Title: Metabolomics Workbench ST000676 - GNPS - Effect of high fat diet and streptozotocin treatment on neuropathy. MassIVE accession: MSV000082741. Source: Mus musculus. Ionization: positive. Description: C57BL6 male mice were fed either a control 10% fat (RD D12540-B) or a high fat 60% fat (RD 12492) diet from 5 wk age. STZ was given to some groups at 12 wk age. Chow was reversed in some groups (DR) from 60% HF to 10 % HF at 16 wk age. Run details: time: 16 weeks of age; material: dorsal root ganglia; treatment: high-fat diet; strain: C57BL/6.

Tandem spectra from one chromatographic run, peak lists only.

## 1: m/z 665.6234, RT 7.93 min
# major (>50%)
609.396 553.332
# moderate (15-50%)
497.269 496.265 552.331
# minor (<15%)
441.212 608.400 665.626 647.610 440.209

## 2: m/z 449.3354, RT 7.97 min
# major (>50%)
449.337
# moderate (15-50%)
59.063
# minor (<15%)
368.337

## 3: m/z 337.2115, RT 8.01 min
# major (>50%)
59.064 337.213
# minor (<15%)
279.088 59.088

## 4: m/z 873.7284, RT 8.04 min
# major (>50%)
688.628 873.723
# moderate (15-50%)
815.699
# minor (<15%)
687.620 689.639 184.073 870.943 624.648 786.662 797.656

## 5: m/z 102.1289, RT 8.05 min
# major (>50%)
102.129 60.048
# moderate (15-50%)
60.084
# minor (<15%)
74.099 58.069 84.084

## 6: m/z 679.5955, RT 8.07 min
# major (>50%)
679.595
# minor (<15%)
59.064 663.463 574.494 407.306 603.594 661.632 677.408 602.518 381.308

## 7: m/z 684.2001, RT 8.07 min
# major (>50%)
684.201
# moderate (15-50%)
429.088 341.017
# minor (<15%)
355.067 221.085 400.989 281.050 207.032 267.000 611.406

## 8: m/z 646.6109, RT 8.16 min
# major (>50%)
628.598
# moderate (15-50%)
646.609 262.252
# minor (<15%)
264.267 629.543 610.585 629.581 280.262

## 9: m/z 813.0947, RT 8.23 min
# major (>50%)
632.628
# moderate (15-50%)
650.639 264.269 265.272 631.622
# minor (<15%)
634.639 630.623 266.277 620.626 794.672

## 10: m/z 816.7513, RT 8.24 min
# major (>50%)
184.074
# moderate (15-50%)
185.077
# minor (<15%)
798.690 814.092 125.001 654.635

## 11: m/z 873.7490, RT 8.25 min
# major (>50%)
815.698
# moderate (15-50%)
873.747
# minor (<15%)
184.074 688.630

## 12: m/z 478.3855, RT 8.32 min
# major (>50%)
88.113 478.381
# moderate (15-50%)
427.828
# minor (<15%)
443.288 167.993

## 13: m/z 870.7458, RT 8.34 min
# major (>50%)
794.685 184.073
# moderate (15-50%)
632.633 812.694
# minor (<15%)
264.269 614.622 59.064 867.935 650.639

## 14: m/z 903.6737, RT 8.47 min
# major (>50%)
845.676
# minor (<15%)
718.677 844.676 184.072 653.656 815.705

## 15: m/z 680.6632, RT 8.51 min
# major (>50%)
663.452
# moderate (15-50%)
607.387 551.323 407.314 495.262 575.503
# minor (<15%)
383.316 680.664 439.203

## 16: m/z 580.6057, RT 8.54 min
# major (>50%)
580.609 522.560 301.141
# moderate (15-50%)
302.144
# minor (<15%)
59.064 562.590 548.590 284.293 563.571 548.551

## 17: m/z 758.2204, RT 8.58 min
# major (>50%)
758.220
# minor (<15%)
281.050 503.108 355.071 429.084 341.017 415.047 184.069 147.066 221.086

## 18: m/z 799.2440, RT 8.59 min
# major (>50%)
799.240 391.276 392.286
# moderate (15-50%)
59.064 184.070 618.625 149.024
# minor (<15%)
619.629 578.528 264.275

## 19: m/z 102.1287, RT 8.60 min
# major (>50%)
102.129 60.048
# moderate (15-50%)
60.084
# minor (<15%)
58.068 74.097 84.083 57.073 61.070

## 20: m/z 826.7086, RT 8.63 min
# major (>50%)
808.697 826.702
# moderate (15-50%)
646.645 264.269
# minor (<15%)
628.638 664.654 282.277 616.620 630.652

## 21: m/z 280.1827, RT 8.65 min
# major (>50%)
149.024 150.027
# moderate (15-50%)
206.090
# minor (<15%)
205.085 121.029 122.032

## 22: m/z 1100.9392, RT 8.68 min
# major (>50%)
438.502 1100.946
# minor (<15%)
1083.838 634.583 660.590

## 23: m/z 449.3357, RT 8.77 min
# major (>50%)
449.337 59.063
# minor (<15%)
419.346

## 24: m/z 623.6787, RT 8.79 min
# major (>50%)
536.574
# moderate (15-50%)
623.678
# minor (<15%)
88.114

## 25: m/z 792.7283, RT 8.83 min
# major (>50%)
792.729
# minor (<15%)
607.559 651.534 734.552 606.553 605.540 88.112 691.644 184.076 734.578

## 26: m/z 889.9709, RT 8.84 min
# major (>50%)
354.409
# moderate (15-50%)
889.973 690.648 704.661 831.657
# minor (<15%)
689.639 830.629 536.570 184.071 690.692

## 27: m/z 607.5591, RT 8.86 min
# major (>50%)
607.563
# moderate (15-50%)
520.546
# minor (<15%)
88.114 267.267 589.596 589.626 502.522 439.208 549.588 551.328

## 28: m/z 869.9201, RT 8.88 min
# major (>50%)
764.705 810.611
# moderate (15-50%)
686.620 184.073 664.634
# minor (<15%)
867.696 866.636 844.654 826.543 684.587

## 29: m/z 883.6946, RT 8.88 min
# major (>50%)
872.703
# moderate (15-50%)
883.696
# minor (<15%)
835.624 184.074 711.629 873.724

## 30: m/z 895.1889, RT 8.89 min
# major (>50%)
835.612 711.622
# moderate (15-50%)
895.190 836.619 689.640 712.631
# minor (<15%)
146.981 690.645
